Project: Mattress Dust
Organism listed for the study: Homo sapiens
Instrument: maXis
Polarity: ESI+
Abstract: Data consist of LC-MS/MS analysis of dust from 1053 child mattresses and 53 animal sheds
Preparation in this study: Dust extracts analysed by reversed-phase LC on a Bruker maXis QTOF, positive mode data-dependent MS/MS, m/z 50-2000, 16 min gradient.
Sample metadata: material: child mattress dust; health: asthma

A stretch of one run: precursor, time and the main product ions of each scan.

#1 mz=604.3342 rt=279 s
133.085   36, 144.076   33, 177.110   44, 601.327   16, 601.829   27, 602.336   24, 604.335   1000

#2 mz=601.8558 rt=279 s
133.085   912, 144.080   475, 166.090   426, 177.111   1000, 221.138   559, 375.208   418

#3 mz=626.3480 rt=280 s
133.085   26, 144.079   24, 166.088   14, 177.112   28, 188.101   20, 623.331   43, 623.835   32, 624.331   17, 626.348   1000

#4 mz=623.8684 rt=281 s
133.086   607, 144.078   763, 166.089   886, 177.112   1000, 188.103   538, 210.115   448, 221.137   682

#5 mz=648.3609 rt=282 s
133.087   22, 144.076   21, 166.089   19, 177.115   58, 188.104   19, 645.348   13, 645.862   20, 646.349   22, 648.362   1000

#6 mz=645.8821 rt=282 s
133.088   1000, 144.078   491, 166.090   571, 177.112   739, 188.105   306, 199.101   233, 210.119   196, 305.154   174, 331.171   184, 419.215   211

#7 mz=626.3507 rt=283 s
124.080   57, 133.086   133, 144.073   78, 166.088   81, 177.112   113, 626.349   1000

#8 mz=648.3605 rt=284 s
133.087   139, 177.116   58, 648.359   1000

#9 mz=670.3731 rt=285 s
133.087   54, 144.080   91, 166.090   62, 670.371   1000

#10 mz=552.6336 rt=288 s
133.088   93, 144.075   142, 177.113   112, 221.140   78, 233.070   99, 277.096   71, 303.119   70, 349.197   59, 365.139   71, 437.232   76, 481.254   102, 493.261   79, 507.275   89, 525.295   96, 526.308   55, 550.632   367, 550.960   417, 552.633   1000

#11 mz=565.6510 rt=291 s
133.086   1000, 144.076   391, 166.086   315, 174.072   323, 177.110   846, 233.074   380, 365.139   302, 393.208   364, 405.208   563, 419.225   380, 437.233   501, 481.266   534, 493.267   353, 526.283   423

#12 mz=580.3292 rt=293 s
133.086   959, 144.079   681, 166.087   378, 177.111   350, 196.091   314, 233.070   490, 249.123   314, 271.133   359, 287.146   367, 437.238   1000, 481.265   516, 493.265   530, 525.284   364, 526.282   462, 537.285   381, 569.311   518

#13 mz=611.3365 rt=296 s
133.086   114, 144.078   71, 163.029   50, 166.094   64, 177.112   162, 189.045   53, 233.069   83, 277.094   64, 284.132   49, 481.257   86, 525.295   57, 537.298   79, 569.312   177, 581.319   73, 594.662   80, 609.331   488, 609.664   255, 611.338   1000

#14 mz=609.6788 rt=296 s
102.068   426, 133.085   1000, 144.076   686, 166.090   410, 177.114   702, 262.130   407, 437.234   388, 481.261   572, 525.293   991, 537.286   339, 569.316   870, 570.318   513, 581.326   677

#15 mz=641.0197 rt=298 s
133.086   149, 144.076   183, 166.088   110, 177.111   95, 188.107   57, 233.072   60, 437.231   61, 525.283   82, 537.286   93, 569.325   130, 581.311   57, 613.342   65, 614.346   87, 625.346   71, 638.683   313, 639.019   479, 639.355   319, 641.021   1000

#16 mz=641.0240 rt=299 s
102.066   65, 133.086   178, 144.077   90, 166.091   58, 177.114   246, 188.106   85, 221.143   68, 222.149   61, 277.100   73, 437.230   68, 525.286   93, 537.293   56, 569.310   95, 613.336   163, 638.679   262, 639.020   238, 639.350   247, 641.020   1000

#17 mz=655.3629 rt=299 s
133.085   63, 144.076   100, 166.090   82, 177.112   154, 188.104   39, 437.237   45, 525.288   66, 569.305   77, 613.334   79, 625.339   47, 653.356   370, 653.691   419, 655.362   1000

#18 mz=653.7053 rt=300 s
133.087   409, 144.078   1000, 166.089   499, 177.114   965, 221.138   461, 251.078   313, 305.160   322, 393.213   331, 481.256   632, 482.265   409, 569.309   797, 613.343   670, 614.341   420, 625.345   325, 639.341   307

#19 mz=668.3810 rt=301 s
133.087   987, 166.090   931, 177.114   783, 188.104   548, 435.226   548, 437.243   626, 481.269   631, 569.316   692, 613.339   1000, 625.350   591, 657.359   530

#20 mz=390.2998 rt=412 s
126.053   73, 149.025   43, 160.029   48, 211.206   42, 268.264   1000, 269.269   165, 290.246   252, 335.303   576, 342.232   51, 365.281   71, 381.280   43

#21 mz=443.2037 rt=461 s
142.939   80, 363.249   97, 365.151   45, 401.177   80, 443.204   1000

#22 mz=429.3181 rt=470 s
308.297   102, 429.319   1000

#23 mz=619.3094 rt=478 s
499.357   50, 619.311   1000

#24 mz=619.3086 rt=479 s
142.936   21, 499.357   59, 500.362   21, 539.343   16, 619.309   1000

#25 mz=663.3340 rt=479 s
543.383   47, 544.390   34, 661.303   22, 663.336   1000

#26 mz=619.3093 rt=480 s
142.939   17, 499.361   70, 539.357   31, 619.310   1000

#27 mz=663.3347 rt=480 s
543.386   53, 544.390   30, 661.398   12, 663.336   1000

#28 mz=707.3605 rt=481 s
587.418   52, 605.404   33, 607.420   48, 608.440   34, 707.363   1000

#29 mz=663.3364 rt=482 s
543.385   62, 544.387   32, 661.389   17, 663.335   1000

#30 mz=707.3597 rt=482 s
587.415   39, 605.430   32, 606.421   45, 705.430   49, 707.361   1000
